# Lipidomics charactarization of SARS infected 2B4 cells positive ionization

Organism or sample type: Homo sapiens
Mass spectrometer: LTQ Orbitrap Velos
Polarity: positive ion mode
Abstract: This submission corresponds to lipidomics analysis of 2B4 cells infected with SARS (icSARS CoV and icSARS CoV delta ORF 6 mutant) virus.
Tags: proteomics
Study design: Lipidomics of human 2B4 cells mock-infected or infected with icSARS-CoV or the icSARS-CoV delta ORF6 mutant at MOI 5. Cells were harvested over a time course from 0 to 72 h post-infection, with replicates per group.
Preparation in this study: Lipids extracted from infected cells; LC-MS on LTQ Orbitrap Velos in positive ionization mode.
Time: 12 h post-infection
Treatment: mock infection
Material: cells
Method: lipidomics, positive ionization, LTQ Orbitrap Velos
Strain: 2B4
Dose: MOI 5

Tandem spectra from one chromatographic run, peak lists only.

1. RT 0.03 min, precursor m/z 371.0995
ms2 = {91.0574: 15, 149.0446: 3, 266.9999: 4, 268.9780: 7, 281.0523: 3, 285.0092: 100, 299.0612: 5, 339.0390: 3, 355.0693: 38}

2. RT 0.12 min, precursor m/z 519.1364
ms2 = {133.0853: 23, 146.9821: 22, 175.8454: 17, 177.0962: 19, 190.9114: 22, 192.7755: 18, 228.0408: 19, 246.0380: 35, 248.9925: 18, 265.3244: 20, 301.2111: 49, 322.8668: 100, 382.8332: 48, 444.5261: 18, 459.2566: 22, 488.0895: 21, 490.1031: 27, 501.3298: 22}

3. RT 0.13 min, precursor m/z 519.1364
ms2 = {281.2011: 30, 301.0033: 17, 366.9855: 17, 383.1267: 68, 437.0080: 28, 458.9981: 81, 460.4185: 44, 474.3518: 14, 475.1863: 24, 476.3701: 12, 501.0663: 86, 502.1385: 42, 503.0834: 55, 507.2631: 100, 508.0843: 24, 509.2106: 15, 510.0737: 25, 511.0193: 22}

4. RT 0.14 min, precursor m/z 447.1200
ms2 = {104.9923: 8, 128.9531: 6, 149.0449: 14, 158.9639: 17, 167.0547: 5, 174.9378: 100, 175.0338: 9, 200.8636: 5, 243.8113: 5, 261.0731: 18, 327.2892: 7, 328.8833: 6, 341.0157: 6, 343.0155: 27, 359.0289: 10, 360.0277: 8, 361.0259: 49, 429.0995: 8}

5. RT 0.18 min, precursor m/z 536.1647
ms2 = {91.0576: 2, 149.0448: 42, 167.0553: 14, 221.0842: 10, 223.0633: 9, 225.0428: 3, 239.0948: 6, 239.2374: 2, 267.2681: 2, 281.0509: 61, 299.0614: 100, 326.9655: 4, 341.0172: 7, 344.9761: 24, 355.0703: 2, 359.0280: 15, 415.0360: 35, 503.1080: 1}

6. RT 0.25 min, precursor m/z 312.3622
ms2 = {183.0600: 17, 218.8547: 7, 237.0985: 6, 250.1378: 9, 252.0689: 13, 253.0818: 19, 254.1822: 5, 255.0718: 5, 267.2594: 39, 268.2675: 6, 269.2296: 8, 270.3022: 12, 270.9866: 20, 276.3331: 8, 280.1659: 6, 290.3413: 7, 294.1253: 100, 295.0615: 37}

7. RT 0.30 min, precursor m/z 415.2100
ms2 = {91.0242: 3, 119.0592: 100, 126.9702: 7, 133.0186: 6, 145.0273: 2, 151.0552: 2, 227.0716: 3, 247.1111: 3, 259.0554: 2, 277.0430: 8, 279.0533: 5, 295.0715: 25, 297.1869: 3, 326.9474: 3, 370.9314: 2, 396.4816: 7, 397.2438: 14, 406.3806: 3}

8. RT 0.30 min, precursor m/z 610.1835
ms2 = {91.0574: 3, 149.0447: 13, 167.0553: 4, 221.0842: 25, 225.0423: 2, 239.0947: 15, 268.9765: 1, 281.0508: 13, 283.2630: 3, 285.0092: 33, 299.0612: 19, 339.0350: 1, 344.9762: 6, 355.0696: 100, 373.0786: 2, 400.9841: 9, 415.0363: 9, 418.9946: 8}

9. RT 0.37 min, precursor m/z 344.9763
ms2 = {185.0228: 3, 203.1626: 3, 213.0731: 5, 225.0799: 3, 233.0824: 5, 240.2882: 3, 255.1610: 6, 283.2398: 7, 284.2939: 4, 284.9868: 3, 299.1119: 6, 301.1284: 4, 309.2743: 4, 313.1170: 3, 326.1555: 23, 327.1060: 100, 328.0717: 11, 328.9466: 14}

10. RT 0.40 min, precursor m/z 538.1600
ms2 = {149.0448: 89, 150.0434: 11, 151.0419: 25, 167.0552: 27, 221.0851: 14, 281.0511: 59, 282.0507: 30, 283.0483: 53, 299.0616: 83, 300.0619: 46, 301.0583: 100, 344.9748: 24, 345.9775: 18, 346.9737: 49, 361.0263: 14, 417.0360: 15, 460.9508: 25, 521.9186: 34}

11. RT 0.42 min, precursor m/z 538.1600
ms2 = {281.0373: 10, 282.0635: 4, 283.0038: 11, 476.2513: 5, 477.2261: 6, 493.2538: 7, 494.2141: 12, 502.2537: 7, 503.2335: 6, 504.1324: 5, 505.1161: 35, 515.5253: 4, 519.3435: 40, 520.3523: 72, 521.1956: 100, 526.5076: 7, 528.6461: 12, 529.5977: 12}

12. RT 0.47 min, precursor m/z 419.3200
ms2 = {127.0427: 5, 149.0567: 5, 265.2130: 4, 275.0000: 12, 293.1210: 4, 357.0601: 5, 359.1508: 6, 363.1631: 6, 373.2141: 7, 375.1762: 7, 383.2096: 16, 384.2175: 6, 391.2355: 4, 401.1996: 100, 402.1356: 23, 403.0667: 3, 410.0506: 10, 410.8501: 9}

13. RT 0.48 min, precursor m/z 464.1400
ms2 = {101.1224: 27, 114.0912: 45, 227.7563: 24, 252.0859: 28, 310.2546: 25, 337.9437: 32, 343.0732: 29, 403.2380: 26, 406.2164: 38, 416.6532: 33, 420.2332: 26, 428.2458: 41, 438.0683: 26, 445.2103: 77, 445.2906: 72, 445.9960: 34, 446.2193: 100, 446.2604: 92}

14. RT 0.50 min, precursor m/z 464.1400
ms2 = {339.2442: 4, 390.2032: 4, 402.2675: 3, 404.1941: 10, 418.1908: 6, 419.2019: 5, 420.2620: 10, 428.2597: 14, 429.2548: 29, 436.0302: 6, 442.0520: 5, 445.1952: 23, 446.2326: 100, 447.1540: 42, 452.8985: 16, 454.9495: 18, 455.7916: 7, 458.0209: 6}

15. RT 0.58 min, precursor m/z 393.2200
ms2 = {154.9775: 8, 281.3333: 3, 311.0785: 3, 321.2150: 3, 331.2601: 5, 333.1877: 10, 335.2487: 4, 339.1286: 5, 347.1589: 7, 349.1474: 7, 350.1446: 5, 351.1773: 5, 357.1784: 16, 365.1597: 6, 375.1880: 100, 376.1550: 14, 384.0835: 13, 384.7826: 10}

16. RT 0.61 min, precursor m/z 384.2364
ms2 = {109.1210: 5, 226.0068: 4, 227.2197: 4, 256.1674: 4, 263.0826: 4, 321.1788: 5, 323.1508: 5, 324.2524: 7, 339.3147: 4, 340.1562: 13, 341.1671: 6, 348.2488: 13, 349.1833: 12, 356.3304: 8, 365.3531: 15, 366.2403: 100, 367.1856: 43, 377.7573: 5}

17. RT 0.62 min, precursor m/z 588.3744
ms2 = {104.1070: 5, 125.1642: 3, 133.0857: 3, 146.9815: 4, 183.1361: 4, 184.0731: 100, 185.0776: 4, 189.0085: 3, 206.0570: 3, 227.1277: 7, 381.2267: 3, 383.2426: 7, 399.2370: 8, 405.2244: 13, 419.1775: 3, 419.2255: 4, 523.9423: 3, 570.9147: 3}

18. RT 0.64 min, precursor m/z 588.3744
ms2 = {381.1679: 7, 383.2169: 14, 399.2026: 31, 425.2396: 13, 441.4020: 6, 526.0608: 5, 535.3682: 7, 544.4158: 10, 552.4518: 14, 553.3394: 100, 565.6787: 6, 566.4943: 8, 570.3476: 66, 571.3323: 74, 576.7296: 15, 578.7447: 9, 579.4376: 16, 580.1185: 25}

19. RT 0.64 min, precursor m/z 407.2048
ms2 = {133.0851: 3, 154.9285: 1, 157.9946: 2, 174.9718: 4, 184.0731: 9, 236.8786: 1, 389.1915: 7, 389.3415: 2, 396.6883: 1, 407.2039: 100}

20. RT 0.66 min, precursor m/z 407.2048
ms2 = {184.1465: 6, 201.2059: 4, 239.0467: 8, 257.1765: 5, 301.1850: 5, 307.1534: 5, 309.1927: 4, 344.9771: 4, 347.1692: 9, 349.3301: 5, 361.2856: 8, 363.2287: 12, 371.1544: 10, 379.0388: 8, 389.1387: 100, 390.2203: 12, 397.9360: 24, 398.8687: 11}

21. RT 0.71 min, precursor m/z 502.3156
ms2 = {361.2349: 41, 415.1528: 26, 425.2737: 6, 441.2689: 7, 443.3871: 6, 457.8976: 20, 459.1255: 11, 466.2715: 12, 467.2566: 16, 472.2265: 7, 483.4900: 12, 484.2368: 71, 485.2809: 100, 486.1109: 7, 490.9947: 7, 493.0010: 16, 494.0334: 18, 502.3208: 12}

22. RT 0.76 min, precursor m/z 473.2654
ms2 = {207.0862: 16, 371.4143: 8, 381.1790: 6, 388.3026: 8, 410.3400: 6, 413.2021: 18, 414.0690: 8, 416.1664: 7, 417.3417: 7, 429.2339: 18, 431.0013: 42, 437.2782: 10, 447.7431: 7, 451.1355: 6, 455.2500: 100, 456.1927: 43, 464.3204: 23, 465.5246: 9}

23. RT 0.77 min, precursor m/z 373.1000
ms2 = {91.0575: 6, 111.0438: 9, 169.0861: 5, 172.8433: 4, 187.0965: 23, 239.8121: 19, 254.2494: 5, 255.2316: 9, 256.2338: 5, 283.2630: 100, 284.2656: 23, 285.0092: 8, 287.0069: 33, 311.2919: 5, 314.8183: 3, 337.3647: 4, 355.2685: 4, 357.0685: 14}

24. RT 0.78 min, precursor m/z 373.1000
ms2 = {187.1067: 3, 227.1087: 2, 253.1810: 2, 255.2355: 3, 260.2781: 2, 269.2804: 2, 283.2502: 14, 284.2591: 4, 311.2898: 2, 312.2716: 2, 313.2277: 2, 317.2053: 1, 327.3065: 2, 354.3109: 5, 355.2166: 19, 356.1943: 7, 357.0529: 100, 364.0055: 2}

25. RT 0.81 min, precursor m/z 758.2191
ms2 = {184.0489: 22, 281.0927: 77, 299.2253: 9, 341.1140: 11, 415.0840: 8, 429.0356: 44, 503.0952: 100, 604.5558: 8, 698.5432: 8, 721.5927: 9, 722.6014: 16, 723.5361: 14, 736.5941: 8, 739.1601: 24, 740.3738: 60, 741.4260: 27, 748.4168: 12, 749.0323: 13}

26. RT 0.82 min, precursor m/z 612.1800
ms2 = {133.0849: 11, 149.0447: 15, 184.0736: 14, 221.0840: 20, 239.0941: 16, 283.0470: 10, 285.0094: 29, 286.0095: 9, 287.0064: 27, 299.0606: 16, 300.0664: 7, 301.0601: 11, 355.0698: 60, 356.0710: 35, 357.0669: 100, 402.9792: 11, 417.0319: 9, 420.9955: 7}

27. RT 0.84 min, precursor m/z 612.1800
ms2 = {221.0256: 6, 223.0967: 5, 281.0617: 6, 283.1573: 6, 355.0423: 60, 356.0503: 33, 357.0455: 100, 373.0927: 7, 374.1928: 4, 491.1864: 4, 568.3274: 6, 576.7800: 6, 579.0229: 10, 593.7314: 5, 594.4249: 13, 595.2216: 21, 600.1081: 4, 600.8629: 52}

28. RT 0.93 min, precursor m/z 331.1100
ms2 = {108.0023: 38, 149.1509: 5, 175.0446: 4, 176.9634: 9, 184.0123: 8, 184.9439: 5, 203.0602: 6, 252.9640: 71, 254.9413: 44, 286.1508: 5, 287.2640: 7, 289.2326: 5, 295.3116: 9, 312.1860: 29, 313.1808: 100, 314.1988: 11, 321.9682: 12, 322.8384: 4}

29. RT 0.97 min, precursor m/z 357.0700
ms2 = {91.0573: 16, 93.0538: 4, 106.9043: 10, 108.0442: 52, 109.0488: 4, 184.0713: 4, 263.0455: 9, 268.9937: 4, 270.9759: 6, 285.0089: 32, 286.0096: 25, 287.0062: 100, 306.7768: 3, 325.3268: 3, 329.8745: 3, 341.0327: 3, 347.8865: 5, 357.0664: 85}

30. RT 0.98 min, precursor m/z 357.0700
ms2 = {115.0760: 17, 227.0660: 22, 245.1964: 27, 254.2411: 15, 267.2563: 19, 269.0009: 31, 296.2468: 9, 301.1391: 11, 311.2083: 9, 313.3881: 10, 321.2553: 13, 325.2305: 12, 327.1180: 14, 335.4072: 11, 338.3334: 14, 339.2285: 100, 340.1580: 26, 341.0183: 15}

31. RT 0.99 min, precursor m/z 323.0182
ms2 = {98.9841: 1, 104.9922: 2, 175.0028: 1, 214.0735: 2, 251.0330: 3, 276.8148: 1, 295.0234: 4, 304.0235: 8, 305.0268: 3, 305.1695: 1, 323.0182: 100}

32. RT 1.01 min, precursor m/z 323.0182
ms2 = {186.9806: 4, 195.1203: 5, 211.1133: 4, 212.7664: 9, 225.0476: 4, 239.2323: 11, 253.1335: 4, 263.1612: 6, 277.1591: 8, 279.1765: 9, 281.1573: 9, 287.2612: 17, 288.0889: 15, 295.1518: 9, 301.0893: 5, 304.3029: 10, 305.1628: 100, 306.1690: 19}

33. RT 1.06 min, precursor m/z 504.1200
ms2 = {97.9945: 1, 103.9409: 1, 108.0443: 60, 121.0282: 7, 152.8276: 1, 159.0262: 1, 184.0721: 2, 208.1158: 2, 276.8620: 1, 319.2763: 1, 380.3837: 1, 395.0661: 4, 409.1138: 1, 411.0608: 11, 485.1214: 6, 486.1074: 6, 487.1135: 2, 504.1213: 100}

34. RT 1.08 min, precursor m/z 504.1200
ms2 = {108.0650: 13, 266.2128: 13, 281.0138: 16, 282.0729: 25, 363.2875: 14, 373.2469: 14, 411.0271: 18, 415.9949: 27, 445.2149: 15, 460.3068: 30, 469.3190: 29, 485.4978: 38, 486.3315: 100, 487.3252: 66, 491.3849: 13, 492.5270: 41, 495.2543: 23, 495.9572: 35}

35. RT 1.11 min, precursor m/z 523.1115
ms2 = {184.0314: 2, 479.2647: 1, 486.8520: 1, 505.0498: 100, 505.9826: 5, 513.7759: 2, 514.5585: 1}

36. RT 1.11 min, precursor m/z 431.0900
ms2 = {98.9842: 70, 149.0446: 5, 151.0414: 2, 208.9530: 16, 210.9501: 8, 296.2957: 2, 311.2945: 41, 312.2976: 10, 320.9191: 1, 341.0179: 2, 342.0168: 2, 343.0157: 7, 359.0277: 3, 360.0279: 4, 361.0258: 15, 395.0664: 6, 413.0764: 100, 431.0851: 2}

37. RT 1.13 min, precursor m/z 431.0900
ms2 = {208.9148: 9, 210.9493: 4, 296.3416: 2, 311.2713: 30, 312.2559: 7, 318.9050: 52, 320.8850: 100, 321.9209: 4, 341.0888: 5, 341.9678: 4, 343.0006: 24, 361.0745: 2, 387.1798: 1, 395.2341: 1, 403.0333: 1, 413.0555: 79, 414.1119: 5, 421.8914: 3}

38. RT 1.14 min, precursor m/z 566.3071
ms2 = {106.0571: 7, 114.8384: 8, 184.0728: 100, 274.9987: 8, 291.3564: 8, 354.2940: 9, 356.4042: 9, 396.3533: 9, 439.0516: 8, 472.0088: 9, 475.7148: 12, 502.7195: 9}

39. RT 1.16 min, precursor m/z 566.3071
ms2 = {137.9872: 9, 184.0182: 29, 309.1971: 12, 383.4145: 13, 425.2611: 11, 503.1166: 22, 504.3992: 12, 505.2857: 10, 520.3444: 11, 522.3070: 17, 530.5640: 20, 531.3409: 17, 540.0035: 11, 547.3716: 15, 548.2363: 100, 549.2277: 85, 552.0574: 12, 557.3583: 49}

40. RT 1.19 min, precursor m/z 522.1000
ms2 = {184.0769: 29, 375.1628: 8, 377.2081: 6, 381.2976: 9, 416.1463: 6, 459.2739: 6, 461.4820: 7, 462.2246: 8, 467.1956: 5, 478.2906: 6, 485.4633: 6, 486.3663: 9, 500.3449: 6, 503.4256: 36, 504.3435: 100, 505.2195: 79, 513.1378: 37, 513.8840: 7}

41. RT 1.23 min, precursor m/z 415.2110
ms2 = {91.1019: 3, 117.1561: 1, 119.0339: 100, 126.9630: 7, 132.9904: 6, 145.0759: 1, 150.9915: 1, 227.1221: 1, 247.0611: 3, 259.0579: 2, 277.0385: 9, 279.1621: 4, 295.0714: 26, 297.2342: 2, 326.9191: 2, 397.1261: 12, 398.1504: 2, 406.3187: 3}

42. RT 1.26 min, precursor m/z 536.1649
ms2 = {91.0574: 4, 149.0447: 53, 167.0552: 18, 184.0727: 3, 221.0843: 10, 223.0632: 7, 225.0426: 7, 239.0949: 5, 281.0508: 63, 283.0285: 2, 299.0614: 100, 326.9658: 4, 341.0168: 6, 344.9762: 32, 355.0708: 2, 359.0280: 13, 415.0360: 12, 520.9170: 8}

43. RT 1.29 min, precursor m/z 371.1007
ms2 = {91.0575: 13, 111.0442: 3, 128.9535: 4, 133.0861: 4, 149.0444: 4, 266.9988: 4, 268.2636: 5, 268.9781: 7, 281.0493: 3, 285.0093: 100, 299.0593: 4, 304.7778: 2, 306.7764: 4, 310.3087: 2, 325.3304: 3, 339.0374: 3, 355.0695: 37, 371.1014: 7}

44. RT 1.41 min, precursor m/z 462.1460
ms2 = {267.2361: 2, 345.3308: 3, 374.7623: 2, 403.2472: 1, 415.7835: 2, 417.1845: 2, 420.7298: 2, 426.2993: 6, 427.1082: 3, 431.4438: 2, 435.1719: 2, 440.1487: 3, 443.1892: 4, 444.1846: 20, 445.1134: 100, 449.0868: 1, 453.0290: 11, 453.6884: 3}

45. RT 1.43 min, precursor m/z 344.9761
ms2 = {187.1770: 2, 233.0475: 3, 255.2085: 2, 270.2773: 2, 283.2565: 3, 288.1443: 2, 298.3241: 2, 299.2601: 3, 301.1597: 3, 309.3137: 2, 313.2380: 5, 315.0621: 4, 317.2241: 3, 326.1713: 20, 327.1234: 100, 328.1912: 10, 329.0179: 10, 335.8820: 2}

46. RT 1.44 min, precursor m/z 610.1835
ms2 = {91.0574: 14, 149.0446: 33, 167.0554: 13, 221.0842: 45, 225.0427: 7, 239.0944: 25, 266.9990: 5, 268.9775: 12, 281.0508: 28, 283.2628: 3, 285.0092: 100, 299.0612: 40, 339.0354: 3, 344.9762: 15, 355.0694: 88, 400.9843: 24, 415.0366: 5, 418.9942: 16}

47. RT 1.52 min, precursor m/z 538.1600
ms2 = {149.0447: 80, 151.0414: 17, 167.0550: 21, 184.0733: 22, 223.0638: 13, 281.0509: 57, 282.0513: 23, 283.0481: 57, 299.0614: 93, 300.0618: 42, 301.0584: 100, 346.9731: 29, 361.0263: 16, 417.0334: 53, 460.9511: 24, 520.0238: 11, 521.9194: 29, 522.9179: 20}

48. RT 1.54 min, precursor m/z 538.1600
ms2 = {281.0524: 9, 281.9975: 4, 282.9957: 13, 299.1106: 1, 301.0418: 1, 490.3484: 1, 494.4070: 1, 503.4319: 2, 504.1935: 2, 505.1048: 43, 505.8773: 2, 519.5643: 4, 520.2509: 15, 521.1296: 100, 521.7443: 6, 522.9918: 1, 527.0316: 2, 529.0670: 1}

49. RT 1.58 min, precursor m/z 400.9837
ms2 = {199.2484: 11, 200.0917: 9, 283.2207: 100, 284.3213: 29, 299.0817: 30, 300.1035: 64, 301.2538: 18, 311.3152: 64, 312.2757: 22, 327.1966: 14, 341.2132: 12, 357.1816: 16, 365.3380: 14, 382.2866: 41, 383.2423: 94, 384.1769: 27, 385.9970: 39, 393.1925: 8}

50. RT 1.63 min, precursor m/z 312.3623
ms2 = {175.1631: 6, 183.1485: 14, 210.1835: 9, 239.1902: 18, 248.2117: 9, 252.1337: 17, 255.2061: 7, 266.2416: 9, 267.3012: 31, 268.3130: 8, 270.3032: 20, 270.9947: 21, 276.2554: 8, 277.1684: 39, 284.8365: 23, 293.2714: 8, 294.1310: 100, 295.1869: 86}

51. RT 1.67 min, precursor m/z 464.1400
ms2 = {241.8124: 64, 272.1053: 19, 275.9438: 19, 404.9389: 100, 417.1777: 21, 445.9989: 25}

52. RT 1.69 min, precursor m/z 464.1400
ms2 = {300.2483: 4, 328.2172: 4, 374.2631: 3, 384.4439: 6, 385.8859: 7, 397.4345: 3, 404.1907: 6, 411.6881: 5, 415.4014: 5, 420.4781: 10, 429.3498: 6, 431.4460: 3, 433.3822: 5, 446.2328: 76, 447.1178: 100, 455.0953: 8, 455.9825: 8, 458.3901: 4}

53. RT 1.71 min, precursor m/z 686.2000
ms2 = {221.1382: 8, 269.0659: 5, 309.2810: 8, 341.0114: 13, 343.0063: 12, 355.1128: 15, 356.0698: 16, 357.1063: 14, 429.1246: 50, 430.1097: 46, 431.1029: 100, 447.2054: 5, 528.1390: 5, 651.4675: 7, 668.3636: 27, 669.3915: 28, 674.2150: 40, 674.9058: 17}

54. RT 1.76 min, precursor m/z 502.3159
ms2 = {281.0215: 13, 361.2526: 76, 399.2501: 7, 415.2026: 39, 429.2983: 7, 437.7198: 6, 442.3439: 8, 454.1560: 7, 458.3300: 10, 461.0021: 6, 461.9070: 9, 467.3936: 20, 484.2964: 100, 485.3191: 74, 490.8614: 7, 492.8624: 14, 493.7850: 13, 496.6746: 11}

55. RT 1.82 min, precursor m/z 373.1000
ms2 = {91.0574: 9, 111.0436: 11, 187.0961: 28, 200.0945: 7, 239.8112: 14, 243.8115: 7, 255.2304: 10, 283.2629: 100, 284.2661: 23, 285.0121: 7, 286.0105: 6, 287.0063: 42, 304.7793: 20, 306.7771: 6, 311.2920: 7, 322.7939: 5, 332.7430: 6, 357.0677: 28}

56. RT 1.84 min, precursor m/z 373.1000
ms2 = {187.0568: 2, 227.2075: 2, 255.2363: 2, 259.2544: 1, 260.1008: 1, 273.2959: 1, 283.2989: 15, 284.2925: 3, 285.1028: 1, 311.2562: 2, 313.3053: 1, 329.2660: 1, 337.3960: 2, 338.2593: 1, 355.2437: 13, 356.1677: 5, 357.0454: 100, 358.0062: 1}

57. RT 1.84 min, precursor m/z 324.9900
ms2 = {95.0856: 1, 191.9937: 1, 239.8124: 3, 241.8118: 1, 254.9605: 2, 256.9616: 1, 260.8027: 1, 263.0927: 1, 269.1299: 1, 278.8133: 8, 281.1041: 1, 288.8089: 2, 297.0085: 1, 301.8294: 3, 307.0898: 1, 313.0035: 1, 322.0369: 1, 324.9858: 100}

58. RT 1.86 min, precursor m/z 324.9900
ms2 = {139.0918: 5, 149.0285: 4, 176.0577: 5, 243.1888: 5, 247.2204: 6, 251.1301: 6, 255.2178: 11, 265.1554: 15, 266.2482: 6, 269.1407: 12, 279.2033: 11, 289.2873: 21, 293.2121: 10, 294.7233: 10, 296.1364: 4, 306.2575: 19, 307.1798: 100, 308.2829: 28}

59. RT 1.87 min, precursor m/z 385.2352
ms2 = {95.0859: 3, 122.9428: 1, 133.8427: 1, 217.1450: 1, 229.9270: 1, 241.8123: 2, 263.0454: 2, 264.0482: 3, 266.0655: 1, 273.0288: 2, 275.9449: 1, 287.1251: 7, 330.7440: 4, 344.9729: 3, 358.8848: 3, 359.9120: 1, 367.3381: 3, 385.2350: 100}

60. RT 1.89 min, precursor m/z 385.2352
ms2 = {201.0934: 4, 213.1252: 5, 241.1840: 9, 273.1732: 10, 287.2312: 9, 303.2434: 6, 311.1511: 5, 325.2195: 11, 339.2229: 5, 349.2493: 5, 350.2210: 4, 357.2251: 18, 358.9095: 4, 366.3214: 6, 367.2759: 100, 368.2637: 14, 376.0157: 6, 377.1511: 5}
